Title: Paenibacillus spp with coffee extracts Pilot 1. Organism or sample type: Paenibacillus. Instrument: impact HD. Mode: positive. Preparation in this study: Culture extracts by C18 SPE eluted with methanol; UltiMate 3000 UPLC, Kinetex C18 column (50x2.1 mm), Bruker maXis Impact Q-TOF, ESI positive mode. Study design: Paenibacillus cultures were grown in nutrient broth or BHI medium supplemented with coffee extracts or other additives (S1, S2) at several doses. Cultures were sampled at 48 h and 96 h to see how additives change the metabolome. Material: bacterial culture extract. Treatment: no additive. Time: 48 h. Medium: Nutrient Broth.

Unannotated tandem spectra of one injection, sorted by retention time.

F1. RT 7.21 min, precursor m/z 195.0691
# mz,I(rel)
70.0320,4
83.0283,9
109.0119,6
110.0443,36
123.0171,25
138.0419,100
139.0447,4
195.0677,30

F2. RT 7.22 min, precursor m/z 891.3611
# mz,I(rel)
214.9489,2
415.1388,9
469.1818,1
587.5498,2
845.0848,2
888.1001,3
888.3690,1
888.5980,5
891.3586,100

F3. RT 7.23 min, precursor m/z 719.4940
# mz,I(rel)
157.0994,1
158.1299,1
204.0694,1
214.9455,1
334.2587,1
400.2947,1
459.2039,1
519.2623,1
587.5434,1
679.4691,1
685.4382,1
698.9910,1
717.1405,1
719.4922,100

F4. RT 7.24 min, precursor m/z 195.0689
# mz,I(rel)
83.0290,7
109.0129,4
110.0436,27
123.0166,14
138.0420,100
139.0453,3
195.0679,38

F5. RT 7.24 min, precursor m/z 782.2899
# mz,I(rel)
172.9597,3
176.0432,3
214.9541,2
240.9495,5
409.2604,4
438.2807,2
467.3033,3
513.0067,3
670.9583,3
699.4801,3
729.0048,3
748.5139,10
749.0155,10
749.5138,8
767.5276,10
767.7772,17
768.0313,11
768.2836,8
768.5255,5
778.5432,3
778.7814,6
779.0319,8
779.2844,3
779.5347,3
780.0341,3
780.3366,3
780.5098,3
782.2890,100

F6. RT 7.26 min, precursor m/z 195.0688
# mz,I(rel)
83.0288,6
109.0121,5
110.0437,30
123.0173,8
138.0419,100
195.0685,33

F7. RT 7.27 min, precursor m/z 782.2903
# mz,I(rel)
186.9773,2
454.9637,2
493.6614,2
532.0173,3
612.4106,3
612.9106,2
699.4836,2
748.5114,10
749.0194,10
749.5194,6
750.0206,3
767.5289,8
767.7818,12
768.0270,15
768.2803,10
768.5276,4
768.7865,3
769.7280,2
771.1285,2
778.5382,3
778.7837,11
779.0419,5
779.2867,3
779.5312,3
779.7955,2
780.3446,2
780.5079,2
782.2902,100

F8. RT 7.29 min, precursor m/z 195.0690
# mz,I(rel)
83.0294,8
98.0310,4
109.0147,3
110.0431,27
123.0164,10
138.0420,100
195.0691,25

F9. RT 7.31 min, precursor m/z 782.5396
# mz,I(rel)
254.9708,3
351.2160,2
447.2867,2
473.9720,2
474.3063,2
512.6703,2
525.3434,2
554.3634,3
583.3857,3
737.5002,2
748.5131,23
749.0155,20
749.5198,10
750.0234,6
767.5248,12
767.7785,14
768.0314,15
768.2763,6
768.7825,3
769.9375,3
778.7866,7
778.9339,2
779.0352,10
779.2918,4
779.5381,4
779.7209,2
779.9232,2
782.5397,100

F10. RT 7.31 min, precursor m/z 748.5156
# mz,I(rel)
88.0834,1
157.1007,1
172.9575,1
214.9510,1
228.9682,1
230.9203,1
240.9500,1
254.9726,1
519.2609,2
520.2604,1
685.4374,4
686.4387,1
691.5085,1
719.4854,1
745.4698,1
745.5591,1
745.8273,1
746.5076,1
748.5144,100

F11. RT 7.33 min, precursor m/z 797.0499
# mz,I(rel)
240.9515,4
415.9340,7
438.2809,6
736.4839,4
767.7755,5
768.0283,5
770.5235,4
778.5402,5
778.7780,6
779.0420,6
779.2867,6
782.0372,41
782.2868,51
782.5419,55
782.6287,4
782.7900,27
783.0386,20
783.2887,4
783.5341,4
793.0393,4
793.2980,11
793.5468,31
793.7534,4
793.7991,10
794.0431,14
794.1682,3
794.5612,5
797.0509,100

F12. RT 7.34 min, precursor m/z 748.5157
# mz,I(rel)
88.0812,1
104.9647,1
157.0996,2
172.9575,1
176.0445,1
184.8677,1
186.9768,1
214.9499,1
228.9668,1
254.9676,1
334.8747,1
519.2598,2
587.5447,1
685.4334,3
686.4404,1
687.4513,1
691.5107,1
727.4938,1
744.9378,1
745.4962,1
748.5151,100

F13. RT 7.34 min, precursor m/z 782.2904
# mz,I(rel)
116.1149,2
415.9330,2
435.2795,3
467.3078,2
473.9738,2
525.3425,3
554.3668,2
612.9102,2
728.5026,3
748.5146,37
749.0159,26
749.5178,22
750.0192,7
767.5259,13
767.7817,17
768.0325,15
768.2848,8
768.5320,3
769.9211,2
770.1246,3
778.5381,13
778.7852,6
779.0366,12
779.2865,7
779.5380,7
779.7226,3
779.7913,3
782.2880,100

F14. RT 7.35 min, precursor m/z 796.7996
# mz,I(rel)
214.9511,4
230.9224,5
415.9370,4
753.5206,4
767.5244,5
767.7826,10
768.0178,4
778.5258,5
778.7949,8
779.0424,6
781.1334,4
781.7356,5
782.0385,42
782.2868,65
782.5384,72
782.6407,4
782.7921,55
783.0444,23
783.2924,15
793.0508,15
793.2980,20
793.5509,42
793.8062,19
794.0506,20
794.2905,6
794.5460,5
794.7502,4
796.8000,100

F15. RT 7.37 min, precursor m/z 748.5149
# mz,I(rel)
88.0813,2
157.0971,1
172.9572,1
186.9740,1
214.9524,1
226.9339,1
228.9690,1
240.9502,1
254.9689,2
378.9664,1
519.2580,1
685.4403,3
691.5117,1
727.4853,1
744.9095,1
746.5013,1
748.5146,100

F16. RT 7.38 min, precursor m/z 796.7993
# mz,I(rel)
254.9682,5
409.2635,5
728.4947,7
767.7764,9
768.2756,6
769.7358,5
778.5490,5
778.7796,8
779.0391,6
779.5345,5
781.3368,7
781.5392,7
781.7372,5
782.0381,58
782.2878,94
782.5380,88
782.7893,53
783.0378,23
783.2924,16
793.0349,12
793.2947,28
793.5451,42
793.7977,24
793.9574,5
794.0453,21
794.5512,10
795.0491,5
796.7982,100

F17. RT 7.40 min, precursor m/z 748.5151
# mz,I(rel)
88.0827,5
104.9640,1
157.1001,2
172.9578,2
184.8664,1
214.9522,1
228.9684,1
240.9520,2
254.9655,2
519.2570,4
520.2552,1
587.5455,1
685.4333,7
691.4986,1
745.6144,1
746.1644,1
746.8359,1
748.5131,100

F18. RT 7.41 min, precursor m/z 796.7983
# mz,I(rel)
184.8683,4
240.9530,6
415.9340,4
438.2841,4
759.5124,4
767.7890,4
768.2766,6
768.5252,4
770.5349,5
778.7734,11
779.0352,8
781.3342,5
782.0366,28
782.2893,81
782.5411,89
782.7869,45
783.0366,20
783.2913,8
793.0448,10
793.1489,6
793.3008,23
793.5464,57
793.7928,19
794.0483,27
794.3152,6
794.5480,16
795.0498,5
796.7994,100

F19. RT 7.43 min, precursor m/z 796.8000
# mz,I(rel)
172.9620,7
493.3237,5
670.4555,5
767.5355,5
767.7762,7
768.0348,8
768.2739,5
778.7827,10
779.9173,5
781.3402,5
781.5317,7
781.7343,5
782.0372,45
782.2897,77
782.5405,74
782.7922,50
783.0346,24
783.2811,8
786.5377,5
793.0444,15
793.2968,24
793.5464,44
793.7994,16
794.0470,23
794.1179,7
794.5498,11
795.0581,5
796.7982,100

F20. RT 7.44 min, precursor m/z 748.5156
# mz,I(rel)
88.0829,4
90.9447,2
172.9602,3
184.8684,2
186.9751,5
214.9516,4
228.9677,4
230.9217,3
240.9494,4
254.9673,4
266.8810,2
268.9872,4
364.9516,2
519.2574,5
685.4375,10
687.4412,3
691.5073,2
745.4229,2
745.8159,2
746.1482,3
746.8257,2
748.5139,100

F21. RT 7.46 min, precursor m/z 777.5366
# mz,I(rel)
116.1175,1
157.0970,2
176.0434,1
197.0945,1
214.9495,2
226.9355,1
254.9698,2
313.1856,1
380.2400,1
438.2783,2
474.3106,1
496.8350,1
512.6716,1
532.6923,1
583.3840,1
612.4092,1
728.5012,1
748.5137,3
749.0287,2
755.8342,1
756.1736,2
756.5063,2
757.5099,1
758.0165,2
775.0151,1
775.1850,4
775.5214,2
777.5366,100

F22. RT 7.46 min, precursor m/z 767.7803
# mz,I(rel)
102.0995,6
104.9655,4
214.9506,6
228.9674,6
240.9551,6
254.9685,6
409.2572,6
438.2853,5
454.9619,5
473.9758,4
519.2601,6
583.3953,4
612.4096,4
612.9130,5
685.4374,27
686.4420,14
699.9736,5
701.4305,8
702.4374,4
728.4978,4
747.4879,4
753.2742,8
753.3113,6
764.5229,7
765.1113,6
765.4039,4
765.5129,5
767.7802,100

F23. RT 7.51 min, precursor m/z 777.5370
# mz,I(rel)
115.0474,1
157.1003,2
215.1267,1
228.9681,2
240.9535,2
254.9700,1
380.2361,1
389.2461,1
409.2509,1
415.9307,1
438.7831,1
454.9625,1
525.3495,1
525.8579,1
554.3740,1
612.4236,1
641.4254,1
667.7821,1
670.4592,1
699.4700,1
767.5206,1
774.4744,1
774.5287,1
774.8552,1
775.1887,3
775.5309,2
775.8472,2
777.5380,100

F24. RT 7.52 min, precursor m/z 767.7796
# mz,I(rel)
102.0990,10
104.9646,4
172.9587,4
186.9779,5
240.9494,5
389.2460,4
409.2576,4
447.2861,4
467.3055,4
474.3094,6
496.3177,5
512.6733,4
513.0030,4
524.3135,25
525.3382,6
583.3916,4
641.4290,7
685.4372,25
686.4345,11
728.9946,4
741.4934,4
764.5161,6
764.8581,7
764.9182,7
765.3294,5
765.4278,5
765.5172,7
767.7802,100

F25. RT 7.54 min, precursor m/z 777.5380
# mz,I(rel)
254.9657,2
380.2398,1
409.2580,2
454.9649,1
467.8048,2
473.9822,1
493.3201,2
512.6719,1
524.3383,1
525.3517,1
532.0168,1
551.6917,1
554.3665,2
583.8888,1
612.4166,1
612.9114,2
641.4280,1
679.4772,1
728.5015,2
737.5043,1
773.9320,2
774.8525,5
775.1929,2
775.5283,3
775.8453,3
777.5355,100

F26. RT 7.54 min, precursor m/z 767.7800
# mz,I(rel)
99.0529,4
102.1000,4
138.0296,7
186.9761,6
233.1529,4
240.9543,7
254.9660,5
415.9353,4
438.7879,5
496.3221,6
524.3177,54
525.3180,14
554.3723,7
583.3835,4
612.4122,4
685.4330,14
686.4340,8
699.4122,4
699.9708,5
728.4965,5
738.5034,5
750.5119,4
764.2089,5
764.5301,4
764.7155,5
765.1158,8
765.4137,5
767.7782,100

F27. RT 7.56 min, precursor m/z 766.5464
# mz,I(rel)
102.0993,3
117.0637,1
126.0282,1
138.0309,1
168.0464,1
172.9615,1
228.9679,1
254.9721,1
299.2560,1
435.2844,1
438.2810,1
454.9579,1
467.3056,1
473.9915,1
496.3249,1
519.2551,1
524.3168,14
525.3227,3
670.9644,1
685.4328,4
686.4362,2
707.1398,1
753.2612,1
753.7715,1
764.1964,1
764.5395,1
764.9923,1
766.5470,100

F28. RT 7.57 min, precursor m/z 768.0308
# mz,I(rel)
138.0310,5
168.0448,6
186.1044,6
186.9767,4
226.0556,5
254.9671,6
299.2500,6
371.2280,4
438.2863,4
454.9674,4
474.3256,5
496.3343,4
524.3203,73
525.3231,21
526.3286,4
554.8679,5
685.4454,15
686.4349,7
687.4454,4
729.0081,5
753.3057,4
764.8456,5
765.0135,4
765.3225,6
765.4247,4
765.5229,6
766.4255,5
768.0302,100

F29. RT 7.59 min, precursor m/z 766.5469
# mz,I(rel)
102.0990,2
126.0305,2
138.0309,5
144.0432,1
168.0439,2
172.9578,1
186.0586,2
204.0700,2
226.0519,1
240.9553,1
284.0985,1
447.2834,1
510.2994,1
512.6738,1
524.3177,28
525.3222,7
526.3320,1
538.3340,1
563.4672,1
685.4348,3
686.4448,2
728.5003,1
741.1688,1
764.5267,2
764.8530,1
766.5469,100

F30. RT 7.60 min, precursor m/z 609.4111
# mz,I(rel)
104.9639,7
158.9446,6
172.9619,11
184.8702,3
186.9774,8
214.9515,7
228.9691,6
240.9542,8
252.8604,4
254.9688,9
281.2776,3
282.2669,4
299.2968,4
310.2984,4
327.3268,8
565.5596,3
606.4019,4
607.3420,6
609.4100,100

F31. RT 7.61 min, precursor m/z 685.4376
# mz,I(rel)
104.9639,1
172.9610,1
186.9734,1
519.2546,1
683.4424,1
685.4371,100

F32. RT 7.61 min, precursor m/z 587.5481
# mz,I(rel)
90.9466,1
104.9629,1
172.9583,1
176.0455,1
184.8702,1
186.9745,1
214.9475,1
228.9696,1
519.2577,12
520.2615,4
521.2590,1
585.5301,1
587.5479,100

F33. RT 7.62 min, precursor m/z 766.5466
# mz,I(rel)
102.0989,6
138.0282,2
168.0445,2
214.9518,2
240.9519,3
254.9681,2
371.2275,2
409.2539,2
435.2809,2
454.9627,2
468.3129,2
473.9676,2
474.3081,2
496.3268,2
496.8298,2
510.3052,3
519.2618,3
524.3148,15
525.3237,4
554.3618,2
641.9346,3
685.4336,10
686.4404,6
749.9009,2
753.3033,2
753.5084,2
764.5289,3
766.5464,100

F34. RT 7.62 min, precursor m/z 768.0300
# mz,I(rel)
102.0994,10
226.0562,5
380.2331,5
409.2623,7
409.7561,4
454.9631,6
467.3091,5
510.3002,7
512.6741,5
524.3135,29
525.3254,13
526.3294,5
532.0245,5
554.8774,5
570.7178,5
685.4385,29
686.4399,15
738.5122,5
753.5194,7
758.0176,5
764.5245,5
764.7288,5
765.1080,5
765.3218,5
765.4185,7
765.5145,15
765.8533,5
768.0292,100

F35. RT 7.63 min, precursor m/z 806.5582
# mz,I(rel)
99.0500,3
117.0641,2
157.1003,4
186.9767,2
254.9681,2
519.2562,3
699.9839,2
767.5306,10
767.7734,14
768.0298,9
768.2740,7
768.5341,4
768.7893,2
782.0388,2
782.2934,10
782.5401,14
782.7954,10
783.0430,7
783.2885,3
793.2906,4
793.5434,4
793.7914,3
803.1444,2
804.0556,6
804.3038,11
804.5518,12
804.8097,5
806.5573,100

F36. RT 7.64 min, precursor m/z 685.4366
# mz,I(rel)
104.9628,1
172.9598,1
176.0485,1
186.9748,1
254.9683,1
268.9822,1
519.2556,1
647.3697,1
685.4368,100

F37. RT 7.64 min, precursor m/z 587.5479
# mz,I(rel)
64.9427,1
90.9445,1
104.9641,2
172.9573,1
176.0440,1
184.8719,1
210.0285,1
214.9501,1
240.9519,1
254.9680,1
497.2780,1
514.4601,1
519.2594,16
519.3613,1
520.2621,5
521.2637,1
585.4513,1
585.5449,1
587.5474,100

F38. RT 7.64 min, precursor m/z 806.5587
# mz,I(rel)
157.0981,2
670.4549,2
760.1767,2
767.5285,7
767.7770,11
768.0328,13
768.2796,6
768.5348,3
768.7642,2
769.7261,2
782.0395,2
782.2888,11
782.5369,8
782.7887,5
783.0391,3
783.2870,3
783.5435,2
793.0381,2
793.3020,2
793.5412,2
793.7997,2
794.0659,2
804.0530,5
804.3025,7
804.5514,6
804.8099,6
805.0363,2
806.5580,100

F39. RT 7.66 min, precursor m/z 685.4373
# mz,I(rel)
104.9632,1
172.9585,1
214.9499,1
228.9664,1
240.9543,1
519.2593,1
520.2520,1
647.3632,2
648.3794,1
685.4368,100

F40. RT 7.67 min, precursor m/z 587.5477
# mz,I(rel)
90.9442,1
104.9635,5
172.9592,3
176.0447,1
184.8676,2
186.9766,3
221.0997,1
519.2596,21
520.2596,9
521.2622,2
585.5331,2
587.5482,100

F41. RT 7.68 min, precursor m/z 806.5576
# mz,I(rel)
172.9564,1
214.9495,2
519.2546,2
525.3539,2
670.4506,1
699.4882,1
767.5281,11
767.7792,17
768.0267,12
768.2772,6
768.5358,2
768.7888,2
770.9088,1
782.0308,2
782.2892,10
782.5359,11
782.7924,8
783.0460,4
783.2900,2
793.1523,1
793.2914,3
793.5474,2
804.0572,5
804.3029,6
804.5540,8
804.8007,4
805.0540,3
806.5573,100

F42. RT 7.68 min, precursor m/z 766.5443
# mz,I(rel)
81.0003,3
102.1000,5
172.9561,3
186.1008,2
186.9761,2
214.9501,4
228.9694,2
230.9236,2
240.9491,2
254.9688,3
409.2647,2
473.9686,2
496.8232,2
519.2567,5
524.3217,7
525.3324,4
525.8474,2
583.3928,2
612.4124,2
641.4410,2
670.4487,2
685.4377,12
686.4329,5
687.4357,2
699.4756,2
762.9005,2
764.5219,3
766.5456,100

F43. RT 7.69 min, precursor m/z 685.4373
# mz,I(rel)
104.9639,1
228.9690,1
519.2572,1
647.3629,4
648.3658,1
685.4371,100

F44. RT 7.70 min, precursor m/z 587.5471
# mz,I(rel)
80.9163,2
90.9473,1
104.9632,3
132.9630,2
147.9757,1
158.9390,1
162.9739,1
172.9583,5
176.0452,2
176.9927,1
184.8698,1
214.9518,1
240.9503,1
286.9774,1
305.1286,1
354.9633,1
519.2581,24
520.2596,9
521.2737,2
585.5258,1
587.5479,100

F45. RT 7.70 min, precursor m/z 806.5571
# mz,I(rel)
157.0988,3
215.1264,2
254.9658,3
519.2582,4
532.6885,2
612.4139,2
757.5251,2
767.5258,9
767.7739,9
768.0317,9
768.2769,7
768.5333,5
782.0451,4
782.2870,11
782.5416,10
782.7860,8
783.0374,4
783.2856,2
786.5463,2
793.0440,2
793.7953,3
804.0528,6
804.2084,2
804.3072,10
804.5535,4
804.7989,7
805.0565,4
806.5583,100

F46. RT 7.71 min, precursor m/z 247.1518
# mz,I(rel)
83.0289,7
107.0319,17
124.0613,100
125.0644,11
148.0636,28
149.0655,6
165.0918,4

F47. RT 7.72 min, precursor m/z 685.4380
# mz,I(rel)
172.9594,1
176.0421,1
184.8682,1
186.9774,1
214.9515,1
519.2604,1
647.3657,6
648.3671,2
683.4285,1
685.4374,100

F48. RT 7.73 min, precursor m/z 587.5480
# mz,I(rel)
104.9635,6
172.9587,3
175.0164,2
176.0451,2
176.9910,1
184.8668,2
186.9772,2
240.9503,1
268.9823,1
515.4606,1
519.2579,30
520.2611,10
521.2718,3
584.3926,1
585.5273,1
587.5472,100

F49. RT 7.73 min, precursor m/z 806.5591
# mz,I(rel)
186.9749,4
230.9225,3
467.2975,3
496.3279,3
496.8286,3
519.2575,5
647.3631,4
758.7208,3
767.5225,11
767.7761,20
768.0289,17
768.2772,13
768.5293,8
768.7739,4
782.2877,19
782.5431,21
782.7875,19
783.0524,8
789.7919,3
793.0469,6
793.2952,4
793.5480,5
804.0528,9
804.3022,14
804.5616,17
804.8062,13
805.0516,5
806.5572,100

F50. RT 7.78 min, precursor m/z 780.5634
# mz,I(rel)
116.1166,3
240.9512,2
409.2589,2
415.9330,2
435.2774,2
438.2829,3
473.9747,2
474.3066,2
496.8337,2
524.3173,8
525.3254,2
525.3457,2
538.3324,4
539.3423,2
641.9418,2
647.3636,3
767.5289,7
767.7809,14
768.0330,12
768.2821,7
768.5392,3
768.7806,2
777.5348,3
778.5378,7
778.7236,2
778.7858,6
779.0406,7
780.5635,100

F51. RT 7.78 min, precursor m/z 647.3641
# mz,I(rel)
158.9458,2
172.9607,2
175.0166,2
176.0459,2
186.9764,2
214.9461,2
228.9672,2
240.9503,1
254.9666,3
301.2023,1
608.4198,7
609.4329,3
628.7511,2
629.0927,7
645.5622,1
647.3643,100
